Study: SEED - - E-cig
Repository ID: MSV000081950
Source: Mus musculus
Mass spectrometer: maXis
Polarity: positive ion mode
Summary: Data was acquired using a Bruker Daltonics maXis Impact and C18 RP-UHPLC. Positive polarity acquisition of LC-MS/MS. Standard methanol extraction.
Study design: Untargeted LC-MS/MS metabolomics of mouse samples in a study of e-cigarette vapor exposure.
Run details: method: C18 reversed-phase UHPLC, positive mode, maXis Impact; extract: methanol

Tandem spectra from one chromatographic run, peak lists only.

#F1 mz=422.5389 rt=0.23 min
58.9615, 6%
98.9735, 13%
112.9893, 20%
119.0006, 5%
131.0004, 100%
149.0117, 80%
167.0227, 18%
173.1055, 7%
274.9337, 6%
287.9462, 8%
290.9238, 6%
331.9535, 9%
333.9486, 6%
349.9646, 8%
351.9561, 10%
393.9684, 12%
413.9773, 12%
415.9704, 9%

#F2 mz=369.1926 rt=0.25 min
106.0654, 11%
132.0439, 12%
135.0919, 11%
146.0593, 8%
159.0908, 13%
161.0698, 8%
161.1068, 17%
173.1070, 38%
174.1099, 9%
175.0853, 39%
189.1015, 100%
190.1024, 19%
268.1444, 11%
294.1234, 9%
351.1844, 12%
351.2175, 47%
352.2214, 10%
367.2137, 7%

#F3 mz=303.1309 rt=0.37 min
115.0364, 7%
117.0107, 5%
130.0640, 6%
131.0014, 7%
132.0795, 7%
135.0230, 11%
159.0926, 8%
161.0382, 5%
161.1063, 10%
171.0629, 10%
173.0382, 5%
173.1078, 5%
209.0584, 26%
213.0992, 19%
231.1083, 5%
273.1577, 6%
289.1198, 8%
303.1314, 100%

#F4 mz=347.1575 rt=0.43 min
106.0283, 13%
115.0359, 47%
131.0033, 8%
144.0802, 8%
148.0748, 100%
149.0111, 5%
149.0790, 7%
161.1080, 10%
173.1089, 7%
201.1046, 5%
203.1169, 7%
205.1336, 26%
206.1344, 6%
212.1285, 6%
213.1005, 8%
227.1148, 22%
345.1716, 5%
347.1576, 77%

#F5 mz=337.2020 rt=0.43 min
130.0642, 16%
131.0009, 4%
149.0102, 3%
151.0075, 4%
159.0904, 2%
161.1067, 100%
162.1093, 10%
169.0176, 2%
173.1069, 6%
213.1371, 3%
265.0497, 2%
283.0596, 3%
335.1865, 4%
337.2006, 8%

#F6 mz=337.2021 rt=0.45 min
130.0644, 18%
131.0010, 9%
149.0116, 8%
151.0075, 8%
155.0007, 4%
161.1066, 100%
162.1092, 11%
169.0171, 4%
173.0112, 6%
173.1068, 6%
193.0284, 3%
211.0382, 4%
213.1367, 4%
247.0476, 7%
265.0489, 4%
283.0586, 5%
335.1857, 8%
337.2008, 6%

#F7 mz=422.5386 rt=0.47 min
58.9609, 7%
82.9799, 6%
98.9752, 11%
112.9893, 18%
131.0004, 100%
149.0107, 84%
150.0154, 8%
161.1055, 18%
167.0217, 21%
173.1074, 25%
213.1032, 6%
287.9460, 6%
329.9607, 6%
331.9556, 8%
351.9593, 8%
393.9683, 11%
413.9746, 8%
415.9711, 13%

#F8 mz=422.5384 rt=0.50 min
98.9751, 8%
100.9908, 7%
112.9911, 15%
116.9841, 5%
131.0013, 100%
132.0794, 6%
140.0665, 8%
149.0107, 85%
161.1060, 19%
167.0209, 23%
173.1067, 33%
174.1052, 8%
247.9323, 5%
331.9561, 9%
351.9591, 11%
373.9654, 7%
393.9740, 7%
415.9767, 8%

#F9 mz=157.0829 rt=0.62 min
56.9671, 15%
66.0039, 7%
75.0094, 16%
82.9797, 22%
84.0153, 57%
90.0142, 7%
93.0198, 100%
98.9734, 9%
99.0197, 22%
100.9899, 16%
103.0244, 7%
112.0271, 60%
112.9910, 21%
116.9858, 7%
121.0318, 5%
130.0635, 9%
131.0007, 34%
149.0117, 26%

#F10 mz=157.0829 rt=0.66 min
56.9661, 12%
66.0037, 12%
75.0096, 24%
82.9810, 12%
84.0145, 80%
90.0161, 7%
93.0202, 100%
98.9759, 8%
99.0188, 11%
100.9898, 9%
103.0220, 6%
106.0300, 5%
112.0281, 53%
112.9905, 29%
121.0324, 8%
130.0621, 4%
131.0012, 41%
149.0126, 35%

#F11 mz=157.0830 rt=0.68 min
56.9672, 14%
75.0106, 13%
82.9806, 24%
84.0151, 71%
90.0150, 11%
93.0203, 100%
98.9743, 5%
99.0207, 13%
100.9904, 7%
103.0251, 6%
106.0258, 5%
112.0278, 46%
112.9910, 44%
118.0676, 5%
121.0312, 6%
130.0645, 8%
131.0015, 43%
149.0131, 22%

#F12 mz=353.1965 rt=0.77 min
99.0676, 9%
118.0652, 5%
119.0722, 8%
130.9993, 3%
132.0809, 2%
149.0111, 4%
186.0913, 3%
215.1172, 18%
216.1200, 3%
217.1333, 100%
218.1367, 14%
223.0479, 3%

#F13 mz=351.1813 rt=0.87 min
117.0584, 7%
130.0657, 4%
131.0000, 26%
149.0122, 24%
161.1068, 13%
166.9787, 14%
167.0205, 15%
169.0148, 5%
184.9882, 15%
186.9845, 6%
187.0289, 12%
187.0830, 5%
205.0360, 17%
215.1179, 100%
216.1190, 16%
217.1319, 34%
223.0468, 30%
261.0645, 13%

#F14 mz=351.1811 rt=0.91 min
106.0292, 7%
131.0018, 22%
149.0123, 18%
166.9771, 15%
167.0222, 7%
172.0730, 4%
173.1081, 6%
184.9883, 13%
186.0939, 4%
186.9839, 5%
187.0272, 11%
205.0384, 4%
215.1180, 100%
216.1188, 14%
217.1328, 15%
223.0489, 22%
259.0227, 7%
261.0622, 8%

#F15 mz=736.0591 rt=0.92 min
115.0362, 12%
130.9999, 9%
149.0111, 9%
377.0160, 7%
602.0226, 3%
622.0290, 22%
623.0331, 4%
644.0099, 100%
645.0123, 13%
646.0151, 2%

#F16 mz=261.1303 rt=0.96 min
82.9805, 1%
98.9752, 1%
112.9914, 3%
131.0009, 27%
132.0034, 1%
144.0764, 1%
149.0107, 20%
151.0147, 1%
153.0065, 1%
156.0690, 1%
166.9763, 3%
167.0219, 5%
168.9724, 1%
171.0888, 1%
186.9806, 1%
261.1306, 100%

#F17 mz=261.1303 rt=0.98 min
98.9746, 5%
100.9902, 3%
112.9902, 9%
119.0026, 3%
130.0640, 7%
131.0011, 61%
132.0004, 2%
144.0796, 3%
149.0115, 50%
150.0168, 3%
156.0683, 17%
166.9786, 7%
167.0212, 16%
171.0898, 22%
184.9868, 3%
261.1302, 100%

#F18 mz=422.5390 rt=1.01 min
58.9615, 4%
98.9759, 9%
100.9910, 5%
112.9901, 11%
131.0009, 100%
134.9943, 4%
149.0115, 65%
167.0220, 16%
173.1072, 37%
223.0488, 4%
245.9353, 5%
269.9347, 7%
331.9532, 5%
393.9642, 10%
395.9658, 4%
403.2131, 6%
413.9769, 5%
415.9732, 8%

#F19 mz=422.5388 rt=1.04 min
98.9749, 9%
112.9897, 14%
116.9862, 5%
131.0009, 100%
132.0027, 5%
149.0116, 79%
167.0223, 22%
173.1058, 68%
174.1097, 9%
305.0810, 13%
323.0917, 6%
331.9559, 8%
373.9610, 6%
393.9749, 7%
403.2097, 9%
404.2173, 5%
413.9746, 11%
415.9713, 6%

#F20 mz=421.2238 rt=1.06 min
98.9751, 14%
100.9911, 5%
112.9895, 14%
116.9857, 5%
119.0025, 5%
131.0013, 100%
149.0109, 64%
167.0226, 18%
173.0775, 5%
173.1069, 40%
174.1086, 5%
269.9380, 5%
305.0830, 5%
323.0887, 5%
331.9470, 5%
393.9663, 10%
415.9703, 9%
421.2243, 43%

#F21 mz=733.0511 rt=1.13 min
115.0364, 15%
131.0015, 11%
149.0102, 9%
167.0235, 2%
377.0147, 14%
602.0247, 5%
622.0268, 28%
623.0281, 3%
644.0104, 100%
645.0090, 8%

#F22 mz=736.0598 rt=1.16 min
115.0351, 8%
131.0008, 7%
149.0108, 7%
377.0172, 9%
622.0287, 21%
644.0110, 100%
645.0110, 12%
646.0174, 3%

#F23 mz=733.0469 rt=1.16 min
115.0360, 12%
131.0008, 8%
149.0100, 11%
167.0226, 2%
377.0161, 10%
602.0215, 3%
622.0292, 25%
623.0295, 3%
644.0118, 100%
645.0176, 7%

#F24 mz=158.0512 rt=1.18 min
56.9661, 16%
66.0073, 4%
75.0095, 22%
81.0111, 4%
82.9795, 15%
84.0156, 74%
90.0156, 6%
93.0200, 100%
97.0218, 5%
98.9749, 4%
99.0200, 14%
100.9911, 6%
103.0228, 9%
112.0277, 52%
112.9895, 29%
131.0016, 32%
144.0700, 9%
149.0122, 18%

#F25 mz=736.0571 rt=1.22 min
115.0352, 11%
130.9996, 5%
149.0102, 5%
377.0175, 6%
602.0310, 2%
622.0262, 22%
623.0356, 3%
644.0111, 100%
645.0190, 14%

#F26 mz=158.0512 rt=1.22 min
56.9668, 11%
66.0046, 14%
75.0105, 27%
82.9808, 17%
84.0144, 89%
90.0153, 17%
93.0202, 100%
98.9745, 10%
99.0197, 17%
100.9905, 10%
103.0225, 9%
112.0271, 52%
112.9900, 30%
117.0573, 8%
121.0320, 9%
131.0005, 35%
144.0659, 12%
149.0117, 27%

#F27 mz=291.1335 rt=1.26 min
130.0639, 8%
144.0804, 3%
156.0677, 18%
157.0710, 3%
170.0831, 3%
171.0910, 100%
172.0941, 14%
217.0967, 6%
291.1348, 2%

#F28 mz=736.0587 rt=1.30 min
115.0353, 13%
131.0009, 7%
149.0114, 6%
167.0222, 2%
377.0161, 8%
602.0266, 2%
622.0278, 20%
623.0287, 4%
644.0104, 100%
645.0118, 14%
646.0152, 2%

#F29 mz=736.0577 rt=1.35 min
115.0361, 10%
131.0010, 6%
149.0107, 6%
377.0163, 7%
386.0179, 2%
622.0261, 18%
623.0309, 4%
644.0108, 100%
645.0147, 15%
646.0181, 3%

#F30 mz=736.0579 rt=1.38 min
115.0351, 12%
131.0004, 8%
149.0112, 6%
377.0152, 7%
602.0215, 3%
622.0276, 19%
623.0338, 4%
644.0121, 100%
645.0128, 12%
